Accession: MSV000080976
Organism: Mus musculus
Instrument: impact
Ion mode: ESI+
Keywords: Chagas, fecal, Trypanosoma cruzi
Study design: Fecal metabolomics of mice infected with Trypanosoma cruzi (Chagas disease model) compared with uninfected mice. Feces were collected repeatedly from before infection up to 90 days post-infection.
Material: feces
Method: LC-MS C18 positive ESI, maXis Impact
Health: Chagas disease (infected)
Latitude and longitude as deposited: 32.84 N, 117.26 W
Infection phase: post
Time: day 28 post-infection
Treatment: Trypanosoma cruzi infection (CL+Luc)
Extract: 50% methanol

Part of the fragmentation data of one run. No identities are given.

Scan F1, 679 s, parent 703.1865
m/e	Int.
447.298	100
438.294	92
701.485	90
679.465	84
467.315	84
409.273	82
505.340	76
496.336	75
621.424	75
563.382	66
389.257	64
380.251	58
525.356	52
117.096	48
175.138	43
467.816	43
438.795	42
554.379	41

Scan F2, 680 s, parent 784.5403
m/e	Int.
784.542	100
117.095	5
175.138	5
468.307	5
526.346	4
563.380	4
497.326	4
555.368	4
679.468	4
157.127	4
467.314	4
438.290	4
439.286	4
409.270	3
410.265	3
99.085	3
389.255	3
621.421	3

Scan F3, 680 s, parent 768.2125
m/e	Int.
765.195	100
764.858	85
765.527	79
175.138	45
117.096	42
720.833	41
721.168	38
447.300	38
446.290	36
765.867	34
737.510	33
505.337	32
563.380	30
389.257	30
504.333	29
438.294	29
157.127	28
467.314	27

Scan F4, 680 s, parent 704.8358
m/e	Int.
447.296	100
679.464	97
621.421	86
505.338	86
467.313	85
438.292	83
409.271	81
563.379	76
496.334	72
389.254	67
380.249	64
117.095	63
525.355	58
701.817	56
175.137	49
467.814	42
438.793	40
554.375	40

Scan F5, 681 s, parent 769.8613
m/e	Int.
769.862	100
446.289	5
438.291	4
117.095	4
475.309	4
504.334	4
533.350	4
447.295	4
505.340	4
737.505	3
389.255	3
99.085	3
563.377	3
417.268	3
721.167	3
388.246	3
467.313	3
753.499	3

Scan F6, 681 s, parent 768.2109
m/e	Int.
765.191	100
765.524	80
117.095	68
764.858	68
175.137	63
505.336	55
721.163	55
447.295	51
475.309	50
446.285	46
737.502	44
533.351	44
467.311	43
99.085	43
504.331	42
157.127	42
679.462	41
720.828	40

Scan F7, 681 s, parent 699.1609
m/e	Int.
447.296	100
117.095	93
505.337	90
621.420	86
679.464	86
563.379	79
438.291	76
409.270	74
389.254	71
467.312	69
175.137	62
496.332	59
380.249	59
525.355	46
233.178	42
157.126	37
438.796	31
467.816	29

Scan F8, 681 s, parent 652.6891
m/e	Int.
652.690	100
649.432	7
117.095	5
496.330	5
175.137	5
395.259	4
511.337	4
409.268	4
447.286	4
563.379	4
460.307	4
402.266	4
525.357	4
389.253	4
489.325	4
438.283	4
525.858	4
177.116	4

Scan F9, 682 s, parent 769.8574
m/e	Int.
769.858	100
117.094	6
447.292	5
475.308	4
504.327	4
563.375	4
533.350	4
409.268	4
496.330	4
446.287	4
505.332	4
467.310	4
621.415	4
679.456	4
737.498	3
417.265	3
157.125	3
175.135	3

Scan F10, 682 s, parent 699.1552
m/e	Int.
447.293	100
505.336	75
438.290	74
563.376	71
679.458	71
467.310	68
117.094	64
621.417	63
389.252	61
175.136	60
409.269	60
496.331	50
525.351	42
380.248	39
233.176	28
157.125	27
313.201	26
554.370	26

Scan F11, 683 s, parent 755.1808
m/e	Int.
755.182	100
706.482	8
735.835	7
706.149	7
735.498	6
482.316	6
438.290	5
117.094	5
706.817	5
621.417	5
511.335	5
496.331	4
395.254	4
679.457	4
737.500	4
453.295	4
424.274	4
563.374	4

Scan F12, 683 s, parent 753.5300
m/e	Int.
750.509	100
750.176	61
750.843	59
751.180	40
706.152	34
706.487	33
706.821	28
117.095	23
482.310	20
709.468	19
467.309	18
735.832	18
395.250	18
447.295	17
505.332	17
453.292	17
540.357	17
175.136	16
